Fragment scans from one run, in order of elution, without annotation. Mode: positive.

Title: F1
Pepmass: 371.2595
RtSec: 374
mz_values: [105.070, 109.096, 109.110, 133.101, 209.119, 227.277, 254.991, 257.722, 260.021, 283.257, 292.161, 301.779, 310.315, 327.048, 328.200, 329.187, 329.221, 369.309]
intensity_values: [667, 885, 654, 590, 692, 615, 564, 564, 602, 936, 679, 641, 1000, 923, 590, 731, 808, 577]

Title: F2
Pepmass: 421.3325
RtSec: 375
mz_values: [195.117, 224.153, 234.159, 334.314, 341.265, 342.270, 343.700, 401.311]
intensity_values: [44, 46, 47, 40, 1000, 206, 40, 43]

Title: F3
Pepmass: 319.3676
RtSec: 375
mz_values: [81.884, 127.107, 133.082, 151.096, 225.956, 261.219, 271.225, 303.240, 317.085, 317.110, 317.145, 317.207]
intensity_values: [468, 428, 397, 421, 333, 310, 246, 381, 246, 87, 222, 1000]

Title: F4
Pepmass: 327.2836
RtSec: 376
mz_values: [110.968, 127.109, 159.006, 167.144, 185.034, 257.109, 264.079, 271.170, 277.222, 284.189, 285.273, 286.280, 299.172, 309.186, 309.278, 310.315, 312.327, 325.324]
intensity_values: [350, 393, 300, 264, 329, 278, 286, 329, 314, 336, 1000, 407, 336, 436, 271, 343, 700, 343]

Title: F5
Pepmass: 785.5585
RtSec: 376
mz_values: [223.114, 257.007, 261.132, 269.190, 370.962, 375.232, 382.183, 383.152, 415.428, 417.223, 432.091, 436.249, 436.328, 443.204, 444.205, 445.201, 458.193, 775.456]
intensity_values: [180, 187, 158, 173, 223, 158, 194, 183, 169, 176, 201, 201, 219, 1000, 759, 162, 158, 176]

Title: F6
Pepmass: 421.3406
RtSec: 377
mz_values: [135.105, 136.992, 154.064, 170.942, 213.042, 263.236, 267.085, 283.060, 321.152, 341.263, 342.269, 365.148, 371.721, 382.973, 388.170, 406.172, 419.176, 419.280]
intensity_values: [413, 376, 431, 404, 358, 385, 551, 367, 340, 1000, 707, 404, 532, 358, 496, 459, 367, 395]

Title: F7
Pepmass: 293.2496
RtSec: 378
mz_values: [105.066, 135.115, 147.981, 150.175, 151.071, 160.132, 165.126, 209.188, 213.204, 223.135, 231.208, 254.204, 259.168, 273.218, 277.209, 291.159, 291.189, 291.342]
intensity_values: [603, 410, 590, 244, 603, 1000, 564, 500, 615, 500, 564, 372, 731, 269, 449, 372, 436, 551]

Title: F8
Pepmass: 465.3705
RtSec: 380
mz_values: [102.974, 219.125, 240.794, 255.083, 277.010, 293.138, 308.240, 365.146, 372.166, 385.292, 422.139, 423.669, 428.261, 429.299, 432.666, 443.195, 463.297, 463.747]
intensity_values: [112, 101, 110, 105, 108, 103, 121, 283, 116, 1000, 105, 125, 119, 138, 167, 165, 222, 112]

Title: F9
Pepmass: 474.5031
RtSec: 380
mz_values: [93.951, 129.057, 154.952, 157.092, 199.070, 201.125, 236.152, 247.169, 349.765, 371.729, 390.195, 406.208, 411.172, 433.121, 454.325, 455.127, 456.370, 472.395]
intensity_values: [490, 480, 560, 450, 470, 430, 839, 430, 420, 460, 430, 440, 430, 440, 490, 440, 1000, 720]

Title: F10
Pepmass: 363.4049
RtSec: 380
mz_values: [127.008, 177.114, 195.078, 195.123, 207.132, 221.050, 240.980, 249.763, 258.255, 267.225, 281.238, 285.233, 294.328, 300.081, 322.276, 325.194, 341.192, 345.236]
intensity_values: [800, 727, 709, 636, 1000, 836, 636, 909, 927, 691, 782, 527, 436, 709, 800, 891, 400, 927]

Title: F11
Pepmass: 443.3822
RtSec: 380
mz_values: [151.090, 195.123, 257.183, 282.063, 302.018, 343.788, 362.124, 363.310, 364.313, 365.087, 365.318, 370.230, 387.253, 391.147, 401.223, 409.302, 441.225, 441.303]
intensity_values: [124, 129, 132, 102, 102, 107, 129, 1000, 178, 104, 104, 104, 107, 109, 107, 107, 107, 109]

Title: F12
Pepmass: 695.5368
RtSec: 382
mz_values: [146.089, 151.112, 275.069, 355.271, 369.167, 370.172, 371.160, 372.165, 373.163, 387.190, 481.198, 580.335, 679.503, 681.428, 692.426, 693.339, 693.474, 693.515]
intensity_values: [176, 212, 201, 169, 460, 255, 1000, 259, 248, 183, 166, 173, 209, 169, 216, 241, 540, 187]

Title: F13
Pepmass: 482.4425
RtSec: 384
mz_values: [126.099, 141.981, 144.071, 165.080, 177.111, 246.134, 283.147, 283.179, 283.259, 283.285, 283.780, 284.269, 320.178, 363.139, 391.103, 418.084, 425.140, 457.313]
intensity_values: [495, 506, 539, 652, 517, 495, 539, 506, 1000, 539, 506, 472, 495, 495, 495, 483, 528, 483]

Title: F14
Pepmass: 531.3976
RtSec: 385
mz_values: [92.908, 142.940, 149.096, 185.098, 205.985, 209.127, 216.078, 226.075, 276.195, 290.300, 369.147, 394.210, 498.492, 503.846, 512.293, 529.220, 529.312, 529.350]
intensity_values: [629, 887, 609, 526, 536, 567, 526, 547, 516, 712, 526, 557, 567, 629, 516, 712, 1000, 670]

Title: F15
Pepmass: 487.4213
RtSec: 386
mz_values: [227.204, 239.147, 257.249, 269.980, 317.127, 344.216, 365.149, 383.157, 406.170, 407.333, 408.345, 424.175, 434.298, 467.800, 476.248, 485.290, 485.302, 485.794]
intensity_values: [218, 659, 655, 205, 266, 236, 210, 218, 380, 1000, 428, 218, 275, 227, 214, 358, 419, 231]

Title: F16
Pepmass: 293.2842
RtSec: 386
mz_values: [119.083, 142.121, 151.124, 158.111, 160.132, 180.116, 181.081, 211.977, 223.137, 232.141, 233.082, 272.146, 273.218, 275.204, 275.759, 277.145, 291.114, 291.199]
intensity_values: [92, 94, 119, 64, 1000, 90, 62, 62, 111, 90, 101, 105, 101, 82, 60, 68, 117, 82]

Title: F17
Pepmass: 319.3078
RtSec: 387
mz_values: [147.125, 162.051, 193.766, 227.097, 243.150, 263.242, 276.159, 277.178, 285.220, 301.213, 317.113, 317.209]
intensity_values: [682, 712, 591, 985, 515, 682, 591, 394, 622, 1000, 470, 561]

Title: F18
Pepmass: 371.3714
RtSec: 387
mz_values: [103.052, 148.056, 155.106, 193.196, 237.216, 249.222, 279.998, 283.261, 284.270, 289.280, 299.258, 302.142, 310.301, 328.206, 339.196, 341.188, 352.936, 356.349]
intensity_values: [259, 386, 259, 259, 265, 253, 289, 1000, 307, 295, 241, 301, 241, 259, 313, 337, 265, 331]

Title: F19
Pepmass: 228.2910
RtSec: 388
mz_values: [145.930, 146.929, 151.149, 156.071, 167.157, 186.960, 187.142, 195.025, 199.857, 200.972, 207.241]
intensity_values: [893, 339, 679, 804, 393, 661, 1000, 750, 161, 571, 875]

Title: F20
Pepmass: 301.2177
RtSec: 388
mz_values: [81.911, 96.090, 129.068, 170.142, 175.112, 195.173, 207.166, 209.064, 228.096, 233.173, 243.140, 258.051, 263.258, 266.818, 267.209, 281.305, 282.273, 299.350]
intensity_values: [1000, 787, 607, 754, 689, 656, 935, 475, 754, 590, 541, 689, 426, 410, 541, 689, 459, 459]

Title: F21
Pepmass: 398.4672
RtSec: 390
mz_values: [99.042, 105.062, 111.094, 135.073, 173.095, 176.140, 202.162, 207.102, 215.193, 224.164, 241.106, 264.128, 265.139, 296.289, 309.278, 310.286, 336.259, 396.248]
intensity_values: [305, 427, 305, 313, 305, 313, 328, 626, 389, 511, 336, 343, 336, 404, 1000, 343, 359, 603]

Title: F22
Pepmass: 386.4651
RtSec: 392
mz_values: [109.104, 122.105, 123.115, 178.980, 221.077, 275.825, 297.280, 298.283, 299.283, 325.240, 325.340, 344.109, 349.181, 349.270, 357.334, 366.277, 376.701, 384.345]
intensity_values: [195, 202, 180, 161, 150, 150, 1000, 303, 169, 172, 180, 153, 247, 153, 165, 161, 210, 202]

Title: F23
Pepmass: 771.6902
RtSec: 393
mz_values: [110.070, 122.096, 155.060, 201.105, 246.125, 259.116, 259.151, 271.152, 273.132, 338.206, 364.817, 405.225, 535.781, 587.410, 681.479, 685.372, 707.362, 739.909]
intensity_values: [529, 540, 540, 644, 655, 1000, 563, 689, 575, 598, 678, 540, 609, 816, 575, 678, 747, 667]

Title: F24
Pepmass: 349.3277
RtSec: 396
mz_values: [152.060, 164.987, 217.194, 247.165, 249.310, 270.137, 283.039, 303.201, 312.132, 328.744, 329.347, 331.260, 335.234, 347.086, 347.212, 347.717]
intensity_values: [857, 1000, 674, 531, 449, 939, 306, 755, 837, 878, 388, 408, 286, 592, 857, 286]

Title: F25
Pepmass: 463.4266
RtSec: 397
mz_values: [96.944, 108.011, 127.037, 156.101, 199.098, 215.085, 318.830, 319.864, 355.035, 377.194, 378.867, 409.188, 417.835, 421.986, 422.109, 425.149, 441.383, 461.282]
intensity_values: [589, 478, 522, 566, 566, 489, 511, 545, 733, 1000, 511, 622, 755, 545, 589, 533, 489, 789]

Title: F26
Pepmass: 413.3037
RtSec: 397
mz_values: [82.113, 112.991, 132.097, 148.133, 152.148, 245.133, 258.194, 271.157, 283.261, 284.273, 297.276, 333.298, 371.156, 396.255, 397.295, 406.303, 411.251, 411.358]
intensity_values: [478, 544, 533, 578, 656, 533, 522, 622, 778, 478, 500, 478, 889, 522, 811, 511, 733, 1000]

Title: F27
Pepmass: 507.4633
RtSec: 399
mz_values: [97.101, 106.039, 142.069, 203.102, 243.233, 274.145, 281.121, 309.275, 317.219, 359.217, 379.161, 379.186, 381.704, 397.187, 425.177, 471.271, 501.330, 505.446]
intensity_values: [526, 421, 605, 412, 482, 473, 430, 1000, 465, 412, 447, 430, 412, 430, 430, 421, 430, 649]

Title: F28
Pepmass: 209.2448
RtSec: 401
mz_values: [76.923, 111.078, 121.097, 125.129, 125.982, 135.118, 137.133, 149.137, 150.132, 191.180, 192.184, 197.092, 197.923]
intensity_values: [500, 111, 511, 156, 256, 567, 445, 533, 345, 1000, 400, 56, 378]

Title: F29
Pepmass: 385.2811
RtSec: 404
mz_values: [139.070, 209.244, 229.742, 251.049, 297.275, 307.738, 318.736, 320.750, 324.327, 331.929, 342.223, 343.041, 343.225, 355.867, 361.153, 361.224, 369.095, 381.651]
intensity_values: [505, 433, 392, 464, 516, 392, 413, 454, 433, 381, 1000, 381, 546, 505, 443, 536, 454, 433]

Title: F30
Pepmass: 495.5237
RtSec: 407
mz_values: [117.090, 122.084, 133.085, 155.072, 169.192, 175.111, 177.111, 213.220, 221.137, 227.098, 238.163, 257.248, 281.206, 327.200, 362.200, 373.081, 439.314, 492.796]
intensity_values: [300, 169, 1000, 169, 153, 156, 514, 166, 303, 176, 166, 267, 153, 938, 208, 238, 169, 179]

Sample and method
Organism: Homo sapiens
Acquired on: maXis
This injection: extract: ethanol-water (1:1); clinical group: healthy; method: electrospray ionization (positive), C18 reverse phase, maXis Impact; material: skin swab
Title: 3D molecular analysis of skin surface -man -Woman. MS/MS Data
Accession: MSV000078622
